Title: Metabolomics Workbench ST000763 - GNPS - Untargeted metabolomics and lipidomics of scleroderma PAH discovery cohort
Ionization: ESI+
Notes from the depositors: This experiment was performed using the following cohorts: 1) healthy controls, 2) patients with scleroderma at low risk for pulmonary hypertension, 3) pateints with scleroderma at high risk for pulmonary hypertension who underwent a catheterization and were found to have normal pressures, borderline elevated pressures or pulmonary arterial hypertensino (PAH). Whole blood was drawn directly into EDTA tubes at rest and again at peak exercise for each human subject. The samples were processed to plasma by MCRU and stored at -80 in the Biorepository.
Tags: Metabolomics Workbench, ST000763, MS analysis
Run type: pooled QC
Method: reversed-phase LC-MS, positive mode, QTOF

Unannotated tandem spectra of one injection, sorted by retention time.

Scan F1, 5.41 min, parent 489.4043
59.064 16
317.101 14
431.359 20
489.404 100

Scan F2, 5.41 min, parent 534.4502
88.114 100
143.117 2
363.173 4
369.028 12
397.036 33
439.125 41
475.303 41
517.212 14

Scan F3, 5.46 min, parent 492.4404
60.087 4
71.090 3
85.099 3
100.114 5
101.107 6
102.129 100
141.163 2
149.026 6
165.089 6
251.044 16
307.111 7
307.193 2
363.170 39
397.095 5
419.225 13
419.241 31
429.368 70
447.342 21
447.358 11
475.300 37
475.328 5
492.433 30

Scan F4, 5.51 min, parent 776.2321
184.073 5
223.065 5
267.001 4
281.052 16
297.084 5
341.018 13
355.070 33
371.102 32
389.111 2
415.035 2
429.090 16
445.120 18
503.108 12
519.133 4
571.476 1
593.454 18
717.445 20
730.536 10
741.192 14
752.522 2
754.529 2
776.226 100

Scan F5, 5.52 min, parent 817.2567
59.064 3
179.108 4
184.073 9
219.174 7
470.232 2
688.391 2
730.536 100
752.513 2
759.567 1
800.519 6
817.258 29

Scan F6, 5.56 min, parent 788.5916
184.074 15
730.539 100
788.586 39

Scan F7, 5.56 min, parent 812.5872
124.998 1
184.074 17
502.332 1
552.504 1
625.518 2
626.511 1
626.532 2
627.531 4
671.494 1
671.509 1
727.555 1
752.520 6
753.469 1
754.536 37
754.588 1
780.565 2
794.603 39
795.536 2
809.930 1
812.592 100

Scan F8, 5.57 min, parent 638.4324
88.113 29
223.052 1
271.204 1
279.113 2
335.174 2
397.063 1
453.122 3
509.185 9
565.245 6
621.308 47
638.432 100

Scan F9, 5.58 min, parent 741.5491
86.100 1
88.113 1
184.074 2
191.154 1
558.485 13
682.477 24
723.507 2
730.534 2
741.547 100

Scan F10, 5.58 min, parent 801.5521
203.143 9
219.174 100
220.143 1
560.275 1
566.358 2
616.335 2
672.398 2
728.461 9
784.523 36
798.988 1
801.548 53

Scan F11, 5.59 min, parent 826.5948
184.073 26
643.469 20
767.460 20
808.583 100

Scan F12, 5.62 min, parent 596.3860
88.116 2
327.088 1
383.141 9
439.189 7
439.208 11
495.250 10
495.271 10
551.320 22
551.344 16
596.384 100

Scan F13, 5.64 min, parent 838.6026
184.073 12
778.539 2
780.552 100
820.617 3
838.599 33

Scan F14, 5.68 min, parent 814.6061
184.073 13
631.469 5
755.462 6
756.552 100
814.602 15

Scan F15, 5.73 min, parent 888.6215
184.073 11
611.533 4
830.567 100
888.624 23

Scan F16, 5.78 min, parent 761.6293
184.074 26
685.562 1
703.573 100
761.622 15

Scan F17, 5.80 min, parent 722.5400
184.076 1
264.269 1
280.261 1
362.263 1
462.799 1
502.498 8
520.508 8
521.501 1
581.498 1
631.026 1
638.427 1
652.433 1
656.426 1
682.441 2
682.467 1
693.008 6
693.041 2
693.518 1
720.254 1
722.546 100

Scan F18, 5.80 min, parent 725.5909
502.500 2
542.491 59
666.483 100
723.248 2

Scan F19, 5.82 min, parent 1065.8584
184.072 18
520.513 1
542.517 2
666.465 1
666.494 10
666.513 3
701.325 3
703.569 100
704.569 14
704.593 6
723.250 2
725.551 67
726.581 3
782.561 4
804.550 5
1065.843 41

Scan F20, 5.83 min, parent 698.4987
119.086 18
135.083 6
137.133 1
264.262 5
267.268 14
339.292 2
395.298 2
395.315 1
395.333 2
413.326 58
529.384 34
543.370 3
547.395 82
547.437 3
681.399 2
681.431 3
681.469 100
698.502 43

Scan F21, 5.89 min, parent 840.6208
184.074 12
782.567 100
840.614 24

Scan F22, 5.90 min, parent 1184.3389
184.071 12
719.471 10
729.575 14
745.483 10
751.570 24
752.582 14
756.557 52
778.514 18
778.543 16
779.521 32
779.550 15
780.544 18
782.564 89
783.584 35
784.584 11
804.497 11
804.520 12
804.534 23
804.556 100
805.545 56
806.594 29
861.564 11

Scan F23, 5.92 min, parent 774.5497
124.993 1
184.074 11
185.073 1
383.264 2
385.286 1
390.270 1
588.538 1
591.491 1
633.530 2
633.565 1
646.426 1
707.424 1
715.456 2
716.533 2
716.563 7
729.592 1
751.553 3
754.873 1
756.539 1
756.577 2
766.539 1
774.557 100

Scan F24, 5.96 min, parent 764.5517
184.074 14
337.275 9
579.531 1
623.502 100

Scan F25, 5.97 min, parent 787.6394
164.011 2
184.074 31
185.077 2
186.077 1
472.255 1
478.314 2
524.323 1
528.512 2
551.339 2
604.467 2
624.500 2
646.475 3
646.495 5
727.561 2
727.581 4
728.457 5
728.504 1
729.587 100
731.534 1
744.465 5
754.550 2
770.555 1

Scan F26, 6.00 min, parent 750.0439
282.054 4
392.298 9
549.492 34
621.931 9
708.421 2
750.038 100

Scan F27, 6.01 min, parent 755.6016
124.999 1
146.982 2
184.074 33
549.483 1
550.487 1
571.463 1
572.470 8
600.512 1
695.461 1
696.467 11
737.598 1
755.602 100

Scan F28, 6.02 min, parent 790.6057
184.074 22
369.351 8
404.384 4
605.541 1
649.516 21
732.552 100
751.559 1
756.556 1

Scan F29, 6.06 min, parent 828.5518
146.982 1
623.500 2
645.482 17
769.474 20
770.568 1
828.547 100

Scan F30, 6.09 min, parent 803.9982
86.100 1
125.001 2
146.982 2
184.073 85
185.077 8
186.078 2
313.269 2
489.234 2
599.503 6
621.484 58
717.584 3
745.476 62
758.568 6
780.530 2
782.566 97
783.571 100
784.573 44
801.964 2
803.991 1

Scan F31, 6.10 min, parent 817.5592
184.074 24
185.078 3
628.534 4
634.479 1
647.500 1
717.592 2
758.484 2
758.565 8
759.570 100
769.471 1
782.586 2
783.557 2
783.587 1
784.567 3
804.556 2
805.551 2
806.561 6
806.598 1
807.568 1
808.580 1
809.584 2

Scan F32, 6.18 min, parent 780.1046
146.983 3
184.073 51
185.077 6
575.502 7
597.482 27
721.479 39
758.567 56
759.572 100
760.575 50
761.577 2
778.056 2

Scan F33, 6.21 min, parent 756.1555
184.072 100
185.079 11
738.578 2
753.588 10

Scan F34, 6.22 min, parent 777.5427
184.073 3
319.196 1
362.174 1
459.225 1
478.326 14
479.329 1
490.294 1
502.326 13
575.495 6
576.505 2
623.500 1
637.410 2
640.269 1
649.422 5
664.263 1
737.432 2
737.455 2
758.560 3
759.586 1
772.513 2
775.049 1
777.538 100

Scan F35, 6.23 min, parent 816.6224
184.073 18
758.568 100
808.581 18

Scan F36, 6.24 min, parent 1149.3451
184.072 17
598.493 6
721.461 7
722.476 5
732.553 3
747.565 2
758.570 100
759.569 45
760.562 3
760.601 4
780.550 58
781.549 56
781.616 3
782.565 37
1149.334 41

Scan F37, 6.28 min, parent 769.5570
184.073 100
185.076 12
580.537 23
586.485 6
597.483 9
600.505 10
710.484 10
721.477 13
758.567 75
759.565 6

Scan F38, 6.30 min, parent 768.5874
146.985 1
184.073 14
327.293 1
563.505 1
579.533 57
581.534 1
582.555 1
583.547 1
585.487 3
599.508 1
627.527 2
709.471 5
751.549 4
768.578 100

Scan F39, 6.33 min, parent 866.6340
184.073 12
606.552 5
808.580 100
866.630 24

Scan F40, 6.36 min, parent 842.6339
184.073 15
784.584 100
842.633 29

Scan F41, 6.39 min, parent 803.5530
184.073 5
469.277 1
478.326 9
502.322 1
502.341 1
504.352 2
528.342 11
529.340 1
601.521 6
650.434 2
675.431 4
675.940 2
690.299 1
750.481 1
758.555 1
763.437 1
763.469 1
784.578 3
784.598 2
786.529 1
800.992 1
803.556 100

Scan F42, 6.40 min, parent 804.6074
125.002 1
184.073 28
478.336 3
528.351 5
529.345 3
601.519 3
621.489 5
663.435 1
675.948 1
676.458 2
745.475 8
782.574 3
783.566 3
783.588 1
784.582 100
785.589 3

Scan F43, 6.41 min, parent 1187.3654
184.073 10
623.496 3
747.487 5
758.547 1
758.575 2
759.566 2
766.592 2
772.580 19
773.578 5
780.554 2
782.554 2
784.585 100
785.589 16
786.606 2
794.590 3
806.562 96
807.574 13
808.576 12
809.587 2
830.560 3
831.565 5
1187.350 59

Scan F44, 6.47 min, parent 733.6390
125.001 3
184.074 100
185.077 35
186.078 14
715.599 6
731.266 2

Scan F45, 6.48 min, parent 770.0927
125.003 4
184.073 100
185.077 20
186.076 6
187.076 2
478.341 4
581.530 2
601.529 2
628.539 5
629.478 2
641.928 2
727.442 2
732.596 3
732.620 2
733.622 2
734.543 4
734.576 6
735.546 2
754.592 7
766.574 2
768.134 2
768.572 4

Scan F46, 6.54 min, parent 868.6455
184.073 13
768.586 11
785.580 1
810.599 100
868.653 24

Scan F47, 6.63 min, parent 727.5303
119.085 1
204.196 2
285.303 2
361.265 2
361.278 4
362.278 13
363.281 12
364.266 5
364.285 5
365.263 9
366.264 4
366.278 2
367.266 3
485.284 1
486.288 1
487.290 1
584.510 3
585.515 2
586.512 6
586.535 4
709.537 2
727.530 100

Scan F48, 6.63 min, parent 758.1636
124.999 2
184.074 100
185.076 8
739.611 1
740.615 1

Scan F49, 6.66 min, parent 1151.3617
184.075 7
599.495 1
723.503 8
760.582 100
761.562 2
761.578 4
761.611 4
782.566 87
783.578 7
786.597 1
834.600 3
1151.359 42

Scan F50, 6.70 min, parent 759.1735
184.073 100
185.076 14

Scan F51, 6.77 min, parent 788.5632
86.098 2
125.000 6
184.073 100
185.076 49
186.078 22
786.086 7

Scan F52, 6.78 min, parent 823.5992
86.098 4
125.001 4
184.074 85
185.078 27
187.086 6
196.070 24
627.517 10
767.565 4
786.592 4
810.557 7
810.592 100
811.611 9
812.585 9
812.617 18
812.635 4
813.627 9

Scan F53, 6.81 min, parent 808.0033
146.984 2
184.073 44
185.076 5
603.540 4
625.514 16
749.505 18
786.597 59
787.599 100
788.601 36
788.650 4

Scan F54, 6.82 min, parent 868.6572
184.073 14
808.557 1
808.595 1
810.597 100
868.647 18

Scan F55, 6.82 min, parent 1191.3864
184.073 9
185.072 1
625.518 4
626.499 1
626.522 2
749.514 4
750.513 4
774.596 2
786.594 100
787.602 45
788.602 8
808.579 56
809.580 56
810.593 39
811.601 4
1191.382 36

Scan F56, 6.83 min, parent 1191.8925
184.072 12
506.350 1
625.501 2
626.510 1
749.506 3
750.506 4
751.518 1
786.597 100
787.600 79
788.603 22
789.612 6
801.594 1
808.577 35
809.581 46
810.591 67
811.593 27
812.600 5
836.591 2
1049.747 1
1191.876 42

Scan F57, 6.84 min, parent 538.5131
82.067 1
147.063 1
236.236 20
250.253 3
252.271 7
254.245 2
254.259 1
264.267 59
265.023 1
281.054 6
282.051 3
282.277 7
283.047 9
326.968 1
328.961 2
417.039 4
490.505 4
502.500 7
505.105 10
520.508 100
521.135 5
538.521 23

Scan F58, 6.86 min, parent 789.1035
125.000 3
184.073 100
185.076 27
186.077 12
774.597 7
786.599 7

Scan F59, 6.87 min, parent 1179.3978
184.072 8
429.373 1
651.537 2
751.540 2
760.574 2
766.563 2
774.613 2
775.602 4
784.576 3
784.619 3
786.601 100
787.598 11
788.625 2
800.591 2
808.563 4
808.588 4
809.581 2
809.595 2
810.598 3
811.605 3
812.614 2
838.609 1

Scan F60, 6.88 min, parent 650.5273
97.102 2
133.103 2
217.199 9
241.193 2
247.232 2
277.213 5
339.289 34
351.250 1
367.269 2
381.294 3
449.327 3
615.498 100
633.404 2
633.488 2
633.512 14
650.532 28
